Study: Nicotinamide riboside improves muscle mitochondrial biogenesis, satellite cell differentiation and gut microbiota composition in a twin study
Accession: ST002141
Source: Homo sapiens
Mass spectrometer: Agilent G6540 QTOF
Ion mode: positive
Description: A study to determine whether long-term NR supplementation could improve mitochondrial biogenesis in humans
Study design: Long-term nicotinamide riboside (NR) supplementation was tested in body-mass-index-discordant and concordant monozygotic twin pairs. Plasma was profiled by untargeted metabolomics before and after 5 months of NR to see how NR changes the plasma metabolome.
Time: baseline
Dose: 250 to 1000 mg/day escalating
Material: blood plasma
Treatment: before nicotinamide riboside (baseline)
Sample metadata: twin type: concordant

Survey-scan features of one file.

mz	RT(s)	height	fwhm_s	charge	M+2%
538.538	92	6.7e2	11	-	-
199.127	92	5.4e2	4	-	-
243.207	92	4.7e2	13	-	-
710.209	92	4.3e2	16	1	-
675.542	92	4.1e2	13	-	-
709.100	92	4.0e2	3	-	-
834.590	92	3.9e2	7	-	-
369.346	92	3.9e2	6	-	-
286.104	92	1.8e3	3	-	-
154.061	92	1.6e3	4	-	-
813.012	92	6.1e2	3	-	-
237.231	92	4.7e2	10	-	-
280.237	92	3.6e2	7	-	-
214.182	92	3.5e2	5	-	-
181.084	93	1.6e3	4	-	-
159.028	93	1.6e3	4	-	-
565.567	93	7.0e2	13	-	-
815.010	93	6.1e2	4	-	-
242.222	93	5.3e2	7	-	-
347.316	93	5.3e2	2	-	-
746.568	93	4.5e2	10	-	-
475.282	93	4.2e2	3	-	-
168.088	93	4.1e2	4	-	-
713.105	93	4.0e2	5	-	-
408.333	93	3.6e2	4	-	-
440.277	93	7.9e2	3	1	-
333.303	93	6.4e2	8	-	-
450.296	93	5.5e2	3	-	-
146.027	93	5.0e2	8	-	-
309.297	93	5.0e2	10	-	-
72.080	93	4.7e2	2	-	-
632.185	93	4.3e2	5	-	-
227.174	94	1.6e3	8	-	-
935.608	94	1.4e3	3	-	-
188.071	94	1.4e3	4	-	-
506.264	94	1.1e3	4	-	-
480.344	94	8.4e2	3	-	-
122.054	94	8.2e2	7	-	-
584.261	94	5.9e2	6	-	-
301.120	94	5.6e2	16	-	-
